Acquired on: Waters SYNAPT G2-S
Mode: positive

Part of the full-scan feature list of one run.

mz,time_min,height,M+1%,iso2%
194.963,8.53,4.6e2,-,-
391.206,8.53,4.5e2,-,-
234.884,8.53,3.9e2,-,-
245.101,8.53,2.7e2,-,-
213.038,8.53,2.5e2,-,-
113.964,8.55,3.5e3,-,-
104.964,8.55,3.1e3,-,-
141.959,8.55,2.9e3,-,-
214.917,8.55,2.8e3,-,-
145.990,8.55,2.7e3,-,-
136.990,8.55,2.4e3,-,-
261.908,8.55,1.6e3,-,-
122.974,8.55,1.6e3,-,-
131.974,8.55,1.5e3,-,-
132.959,8.55,1.2e3,-,-
527.954,8.55,9.0e2,73,-
127.035,8.55,7.9e2,-,-
181.122,8.55,7.7e2,-,-
281.911,8.55,7.0e2,-,-
425.216,8.55,6.0e2,-,-
158.964,8.55,5.5e2,-,-
294.920,8.55,5.2e2,-,-
146.974,8.55,4.9e2,-,-
117.091,8.55,4.9e2,-,-
477.822,8.55,4.5e2,-,-
247.130,8.55,4.3e2,-,-
100.957,8.55,4.2e2,-,-
116.985,8.55,4.0e2,-,-
205.120,8.55,4.0e2,-,-
111.024,8.55,3.9e2,-,-
393.212,8.55,3.2e2,-,-
257.146,8.55,3.2e2,-,-
509.275,8.55,3.2e2,-,-
297.167,8.55,3.1e2,-,-
321.167,8.55,2.6e2,-,-
277.104,8.57,2.3e3,18,-
263.901,8.57,1.9e3,18,-
288.921,8.57,1.2e3,-,-
293.172,8.57,1.0e3,-,-
557.304,8.57,7.2e2,-,-
542.630,8.57,6.5e2,106,-
253.141,8.57,5.7e2,-,-
204.890,8.57,5.4e2,-,-
282.905,8.57,4.9e2,-,-
493.263,8.57,4.2e2,-,-
251.107,8.57,4.0e2,-,-
238.884,8.57,4.0e2,-,-
508.269,8.57,3.4e2,-,-
467.801,8.57,3.4e2,-,-
216.911,8.57,3.4e2,-,-
317.173,8.57,3.4e2,-,-
213.959,8.57,3.3e2,-,-
294.888,8.57,2.9e2,-,-
149.954,8.57,2.8e2,-,-
344.875,8.57,2.4e2,-,-
246.862,8.59,3.2e3,-,-
201.865,8.59,1.0e3,-,-
247.929,8.59,9.7e2,-,-
316.928,8.59,9.1e2,-,-
174.900,8.59,6.3e2,-,-
440.246,8.59,5.8e2,-,-
118.968,8.59,5.0e2,-,-
689.296,8.59,5.0e2,-,-
244.882,8.59,4.6e2,-,-
231.892,8.59,4.6e2,-,-
127.956,8.59,4.4e2,-,-
298.879,8.59,4.2e2,-,-
335.182,8.59,3.9e2,-,-
220.905,8.59,3.9e2,-,-
190.873,8.59,3.9e2,-,-
295.070,8.59,3.8e2,-,-
219.898,8.59,3.1e2,-,-
250.894,8.59,3.0e2,-,-
421.830,8.59,2.9e2,-,-
293.135,8.59,2.7e2,-,-
248.900,8.60,1.4e3,-,-
202.895,8.60,1.4e3,-,-
255.157,8.60,6.9e2,-,-
248.863,8.60,6.0e2,-,-
218.867,8.60,5.6e2,-,-
275.088,8.60,5.2e2,-,-
263.125,8.60,4.5e2,-,-
262.862,8.60,3.9e2,-,-
487.261,8.60,3.3e2,-,-
256.853,8.60,3.2e2,-,-
211.130,8.62,1.8e3,-,-
302.078,8.62,1.3e3,-,-
481.816,8.62,1.2e3,29,-
193.120,8.62,8.7e2,-,-
196.956,8.62,8.3e2,-,-
245.078,8.62,5.3e2,-,-
102.948,8.62,5.3e2,-,-
254.857,8.62,4.9e2,-,-
219.136,8.62,4.6e2,-,-
289.177,8.64,1.4e3,-,-
449.790,8.64,1.1e3,-,-
116.972,8.64,9.8e2,-,-
232.886,8.64,8.2e2,-,-
290.925,8.64,8.0e2,-,-
186.900,8.64,5.5e2,-,-
